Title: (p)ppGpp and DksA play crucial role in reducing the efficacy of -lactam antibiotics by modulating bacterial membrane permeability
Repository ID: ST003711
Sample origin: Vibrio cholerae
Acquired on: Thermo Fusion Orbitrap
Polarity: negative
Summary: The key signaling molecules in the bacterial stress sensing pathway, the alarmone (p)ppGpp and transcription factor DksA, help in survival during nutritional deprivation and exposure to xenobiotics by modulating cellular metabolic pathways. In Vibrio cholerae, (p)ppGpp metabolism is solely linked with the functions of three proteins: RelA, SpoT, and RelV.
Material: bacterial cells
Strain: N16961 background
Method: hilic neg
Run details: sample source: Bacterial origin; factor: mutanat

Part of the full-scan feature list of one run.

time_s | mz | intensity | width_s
5 | 123.9019 | 4.6e4 | 12
5 | 125.9001 | 1.9e4 | 12
5 | 125.8989 | 1.6e4 | 11
7 | 305.0821 | 1.8e4 | 7
8 | 218.9598 | 9.0e3 | 46
8 | 490.5912 | 4.9e3 | 34
10 | 213.0558 | 1.8e4 | 9
10 | 220.8533 | 1.1e4 | 43
10 | 222.8503 | 9.2e3 | 39
10 | 184.8864 | 8.0e3 | 34
12 | 158.8466 | 1.3e4 | 43
12 | 178.9429 | 6.0e3 | 44
12 | 356.8359 | 5.5e3 | 16
12 | 118.9515 | 5.4e3 | 34
14 | 232.9755 | 4.6e4 | 46
16 | 186.8835 | 5.6e3 | 23
17 | 113.0606 | 5.4e3 | 44
19 | 522.6672 | 4.9e3 | 14
19 | 166.8365 | 4.9e3 | 41
21 | 244.8898 | 5.2e3 | 21
21 | 334.7835 | 4.6e3 | 30
23 | 504.6539 | 4.9e3 | 12
24 | 169.8770 | 7.6e3 | 16
24 | 163.8394 | 5.8e3 | 32
26 | 412.6216 | 6.3e3 | 37
26 | 394.8596 | 6.3e3 | 34
26 | 187.8610 | 5.1e3 | 39
26 | 291.0276 | 4.8e3 | 27
26 | 224.8242 | 4.5e3 | 30
28 | 692.4071 | 4.5e3 | 16
30 | 258.8587 | 4.9e3 | 16
30 | 352.9452 | 4.8e3 | 32
30 | 596.4832 | 4.5e3 | 19
31 | 590.5654 | 4.8e3 | 27
31 | 348.8046 | 4.4e3 | 37
33 | 390.6616 | 7.0e3 | 23
33 | 524.5456 | 5.6e3 | 27
33 | 574.5920 | 5.3e3 | 19
33 | 167.0713 | 4.4e3 | 9
33 | 724.4548 | 4.4e3 | 23
35 | 164.8392 | 1.2e4 | 16
35 | 169.8771 | 6.6e3 | 21
35 | 212.9209 | 5.0e3 | 14
35 | 294.8353 | 4.5e3 | 43
35 | 113.0242 | 4.4e3 | 30
37 | 532.6959 | 4.7e3 | 18
37 | 600.4753 | 4.6e3 | 35
39 | 974.1321 | 5.4e3 | 21
39 | 296.8825 | 4.9e3 | 27
39 | 697.4830 | 4.4e3 | 27
42 | 122.9257 | 5.4e3 | 41
42 | 424.7292 | 4.8e3 | 18
42 | 340.7675 | 4.5e3 | 32
44 | 194.9058 | 5.3e3 | 14
46 | 114.9339 | 7.2e3 | 12
46 | 328.7490 | 5.3e3 | 25
46 | 472.7791 | 5.2e3 | 16
46 | 100.9334 | 4.9e3 | 14
46 | 177.9031 | 4.5e3 | 11
47 | 298.1013 | 2.5e4 | 7
47 | 143.9155 | 1.4e4 | 9
47 | 507.5812 | 5.5e3 | 28
47 | 473.2183 | 5.1e3 | 35
47 | 433.6488 | 4.8e3 | 7
47 | 165.0223 | 4.6e3 | 27
49 | 112.9854 | 3.7e4 | 19
49 | 117.9285 | 1.5e4 | 14
49 | 115.9205 | 1.3e4 | 12
49 | 118.9181 | 9.7e3 | 11
51 | 257.8193 | 4.1e4 | 9
51 | 255.8222 | 3.9e4 | 11
51 | 158.9390 | 5.8e3 | 18
53 | 363.1249 | 4.7e4 | 7
53 | 385.1014 | 3.3e4 | 5
53 | 661.4394 | 2.9e4 | 7
53 | 381.2464 | 2.6e4 | 7
53 | 489.2775 | 2.0e4 | 7
53 | 341.1797 | 1.9e4 | 9
55 | 136.8915 | 4.2e4 | 7
55 | 618.4775 | 3.7e4 | 7
55 | 279.1638 | 3.1e4 | 7
55 | 367.2312 | 3.1e4 | 7
55 | 685.4818 | 3.0e4 | 7
55 | 590.4461 | 2.5e4 | 11
55 | 469.2842 | 2.4e4 | 7
55 | 657.4504 | 2.1e4 | 5
55 | 758.4988 | 1.9e4 | 7
55 | 653.3021 | 1.4e4 | 9
55 | 421.2033 | 1.2e4 | 7
55 | 336.1565 | 5.9e3 | 7
56 | 309.1536 | 3.7e4 | 5
56 | 728.4876 | 3.0e4 | 7
56 | 404.2193 | 1.8e4 | 7
56 | 689.4774 | 1.2e4 | 7
58 | 743.4877 | 5.1e4 | 7
58 | 162.9823 | 1.4e4 | 7
58 | 672.4559 | 8.2e3 | 7
60 | 733.5029 | 3.9e4 | 7
60 | 843.4802 | 2.3e4 | 9
60 | 815.4487 | 1.5e4 | 7
62 | 761.4977 | 4.3e4 | 9
62 | 337.2749 | 4.1e4 | 7
62 | 339.3269 | 3.9e4 | 7
62 | 367.3583 | 3.1e4 | 7
62 | 285.2436 | 1.7e4 | 11
62 | 269.1313 | 1.4e4 | 9
62 | 625.5053 | 1.3e4 | 30
63 | 529.2808 | 5.3e4 | 7
63 | 299.2229 | 4.7e4 | 7
63 | 643.4345 | 4.6e4 | 9
63 | 297.0473 | 4.4e4 | 9
63 | 135.8946 | 3.0e4 | 18
63 | 309.2437 | 2.3e4 | 11
63 | 327.2541 | 2.3e4 | 14
63 | 241.1446 | 2.2e4 | 12
63 | 257.2121 | 1.8e4 | 11
65 | 255.1825 | 5.6e4 | 7
65 | 295.2280 | 5.5e4 | 9
65 | 358.2134 | 5.3e4 | 7
65 | 267.1969 | 5.0e4 | 9
65 | 287.2229 | 4.6e4 | 7
65 | 337.2362 | 4.5e4 | 7
65 | 671.4658 | 4.3e4 | 9
65 | 300.2625 | 2.8e4 | 11
65 | 195.1390 | 2.7e4 | 11
65 | 315.2543 | 2.4e4 | 7
65 | 686.9728 | 2.1e4 | 16
65 | 467.2442 | 2.0e4 | 11
65 | 91.0218 | 2.0e4 | 7
65 | 845.6584 | 1.5e4 | 18
67 | 166.0509 | 5.2e4 | 12
67 | 227.1656 | 3.4e4 | 9
67 | 313.2386 | 2.6e4 | 14
67 | 84.9510 | 2.6e4 | 7
67 | 224.0281 | 2.2e4 | 9
67 | 388.2246 | 2.0e4 | 9
67 | 225.0253 | 1.9e4 | 9
67 | 333.2288 | 1.5e4 | 9
69 | 108.9018 | 5.7e4 | 12
69 | 395.2442 | 3.8e4 | 5
69 | 225.1498 | 3.5e4 | 7
69 | 158.0610 | 3.0e4 | 9
69 | 311.1867 | 2.7e4 | 9
69 | 193.0870 | 2.3e4 | 5
69 | 311.2230 | 1.4e4 | 7
70 | 163.0400 | 5.5e4 | 7
70 | 395.3168 | 5.4e4 | 7
70 | 182.0458 | 4.0e4 | 7
70 | 531.2601 | 3.7e4 | 7
70 | 162.0559 | 3.4e4 | 5
70 | 110.9756 | 3.1e4 | 7
70 | 169.0869 | 2.1e4 | 7
70 | 149.0094 | 1.4e4 | 12
70 | 373.1869 | 1.1e4 | 11
70 | 108.0215 | 9.4e3 | 37
72 | 445.1870 | 5.4e4 | 7
72 | 135.0450 | 5.3e4 | 7
72 | 209.1547 | 4.8e4 | 7
72 | 505.2082 | 4.5e4 | 9
72 | 153.8685 | 4.3e4 | 9
72 | 177.0920 | 2.9e4 | 11
72 | 155.0712 | 2.7e4 | 11
72 | 673.4630 | 2.5e4 | 14
72 | 155.1076 | 2.0e4 | 5
72 | 545.2395 | 1.6e4 | 7
72 | 126.0170 | 1.3e4 | 12
72 | 567.2356 | 1.2e4 | 7
72 | 150.0018 | 1.1e4 | 43
72 | 180.0666 | 9.6e3 | 14
74 | 760.4775 | 4.3e4 | 7
74 | 162.8390 | 4.0e4 | 7
74 | 118.9306 | 3.1e4 | 12
74 | 241.1083 | 2.8e4 | 7
74 | 113.0606 | 2.6e4 | 12
74 | 146.0246 | 2.4e4 | 9
74 | 369.2203 | 2.3e4 | 7
74 | 285.2074 | 2.0e4 | 7
74 | 185.0819 | 1.7e4 | 12
74 | 99.0450 | 1.3e4 | 11
74 | 149.0243 | 1.2e4 | 7
74 | 85.0293 | 1.0e4 | 32
74 | 387.2027 | 9.9e3 | 7
74 | 359.1715 | 9.3e3 | 9
74 | 357.1920 | 6.6e3 | 9
76 | 747.5010 | 4.3e4 | 9
76 | 702.5087 | 4.1e4 | 5
76 | 129.0192 | 3.7e4 | 11
76 | 317.1607 | 2.5e4 | 9
76 | 242.9854 | 2.1e4 | 64
76 | 363.2027 | 2.1e4 | 7
76 | 758.4981 | 2.0e4 | 9
76 | 199.1340 | 1.9e4 | 12
76 | 71.0137 | 1.6e4 | 11
76 | 141.0920 | 1.6e4 | 18
76 | 136.0403 | 1.6e4 | 9
76 | 375.2026 | 1.4e4 | 9
76 | 164.0352 | 1.3e4 | 9
76 | 259.1552 | 1.3e4 | 11
76 | 331.1303 | 1.2e4 | 9
76 | 253.0985 | 1.2e4 | 7
